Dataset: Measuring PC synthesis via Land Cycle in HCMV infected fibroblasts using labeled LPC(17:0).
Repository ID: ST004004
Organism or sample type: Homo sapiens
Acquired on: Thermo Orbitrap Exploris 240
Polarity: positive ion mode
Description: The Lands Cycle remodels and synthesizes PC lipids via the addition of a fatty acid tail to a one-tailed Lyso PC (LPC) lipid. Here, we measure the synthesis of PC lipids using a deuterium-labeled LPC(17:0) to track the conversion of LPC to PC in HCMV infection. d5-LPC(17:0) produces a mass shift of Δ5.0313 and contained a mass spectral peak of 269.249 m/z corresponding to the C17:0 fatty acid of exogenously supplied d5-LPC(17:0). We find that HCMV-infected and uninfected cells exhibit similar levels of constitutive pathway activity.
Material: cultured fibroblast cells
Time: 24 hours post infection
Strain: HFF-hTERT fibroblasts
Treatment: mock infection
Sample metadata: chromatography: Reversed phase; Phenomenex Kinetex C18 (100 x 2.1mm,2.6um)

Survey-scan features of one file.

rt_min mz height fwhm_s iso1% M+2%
12.23 1288.1316 2.8e5 3 61 -
12.23 739.5781 2.2e5 5 - -
12.23 698.6799 2.1e5 4 - -
12.23 745.6598 1.1e5 4 - -
12.23 1023.9131 9.1e4 7 - -
12.24 788.7268 2.9e5 5 61 -
12.24 760.6957 2.7e5 4 55 -
12.24 1506.3411 1.7e5 4 118 69
12.24 462.2657 7.5e4 9 - -
12.26 1000.8312 3.4e5 11 68 -
12.26 1923.7599 2.5e5 3 - -
12.27 897.7292 6.2e5 8 68 15
12.27 1369.2501 1.9e5 4 128 -
12.27 1722.4650 1.7e5 3 104 -
12.27 1277.1960 1.6e5 3 - -
12.27 1948.7701 1.5e5 7 153 -
12.28 577.5187 3.9e5 10 40 -
12.28 732.5517 3.7e5 4 - -
12.28 758.5664 3.7e5 7 44 -
12.28 949.7425 2.2e5 7 68 -
12.28 786.5995 2.2e5 6 - -
12.28 761.5878 1.8e5 12 - -
12.28 565.5663 1.4e5 16 - -
12.28 750.5574 1.4e5 9 54 -
12.28 219.2107 1.3e5 7 - -
12.28 201.1637 1.1e5 4 - -
12.28 489.4153 1.1e5 20 - -
12.28 665.4600 8.5e4 15 - -
12.28 574.3160 6.7e4 8 - -
12.30 1034.9097 5.5e5 6 62 -
12.30 1403.3284 5.4e5 5 82 53
12.30 243.2107 4.6e5 5 - -
12.30 1532.3569 4.4e5 6 127 74
12.30 651.6066 4.0e5 6 55 -
12.30 287.2731 2.9e5 6 - -
12.30 259.2419 2.9e5 4 - -
12.30 735.5592 2.2e5 5 - -
12.30 229.1951 2.1e5 4 - -
12.30 1063.8654 2.1e5 7 - -
12.30 1021.8978 2.1e5 3 - -
12.30 1393.1799 1.8e5 4 - -
12.30 215.1794 1.8e5 4 - -
12.30 1361.2810 1.6e5 4 - -
12.30 704.5146 1.4e5 16 - -
12.30 339.3449 1.3e5 8 - -
12.30 386.3781 1.3e5 7 - -
12.30 217.1950 1.1e5 6 - -
12.30 399.3660 9.8e4 7 - -
12.30 503.4135 8.3e4 9 - -
12.30 335.2793 8.2e4 12 - -
12.31 724.6957 6.2e5 5 55 -
12.31 741.5760 6.1e5 6 53 18
12.31 1340.1627 4.9e5 5 83 55
12.31 906.8623 4.6e5 6 61 -
12.31 682.6487 3.9e5 5 53 -
12.31 257.2263 3.6e5 4 - -
12.31 934.8943 2.4e5 5 92 -
12.31 731.5475 2.1e5 7 - -
12.31 313.2889 2.0e5 6 - -
12.31 964.8313 1.6e5 16 72 -
12.31 233.2263 1.4e5 7 - -
12.31 604.5379 1.3e5 10 - -
12.31 509.4561 1.1e5 14 - -
12.31 285.2574 1.1e5 5 - -
12.31 228.9654 9.7e4 13 - -
12.31 702.3994 7.8e4 14 - -
12.32 750.7113 4.6e5 7 67 -
12.32 1357.2498 4.2e5 3 71 -
12.32 724.6594 2.2e5 4 - -
12.32 923.8812 2.1e5 6 - -
12.32 803.5460 1.7e5 4 - -
12.32 663.6079 1.7e5 6 - -
12.32 809.5630 1.6e5 5 - -
12.32 247.2420 1.4e5 7 - -
12.32 273.2576 1.3e5 6 - -
12.32 740.6755 1.3e5 29 - -
12.32 699.2550 1.2e5 23 - -
12.32 928.8432 1.1e5 6 60 -
12.32 880.8304 7.9e4 4 - -
12.32 906.2575 7.6e4 8 - -
12.32 812.5403 6.3e4 23 - -
12.34 624.2358 1.8e5 123 - -
12.34 396.3319 1.6e5 7 - -
12.34 1064.8685 1.4e5 6 - -
12.34 687.1996 1.3e5 21 - -
12.34 467.2620 1.0e5 62 - -
12.34 507.3653 6.5e4 7 - -
12.35 790.7423 6.6e5 5 55 -
12.35 1307.2342 4.7e5 3 84 -
12.35 1558.3718 2.1e5 4 153 -
12.35 1345.2498 1.8e5 6 114 88
12.35 1363.2085 1.7e5 4 - -
12.35 966.7334 1.1e5 11 - -
12.35 1026.8467 1.1e5 9 - -
12.35 646.4732 7.6e4 56 - -
12.35 728.6665 7.4e4 15 - -
12.36 996.8943 4.0e5 6 54 -
12.36 711.6042 3.7e5 4 61 -
12.36 1312.1892 3.2e5 3 101 -
12.36 981.7866 2.1e5 7 44 -
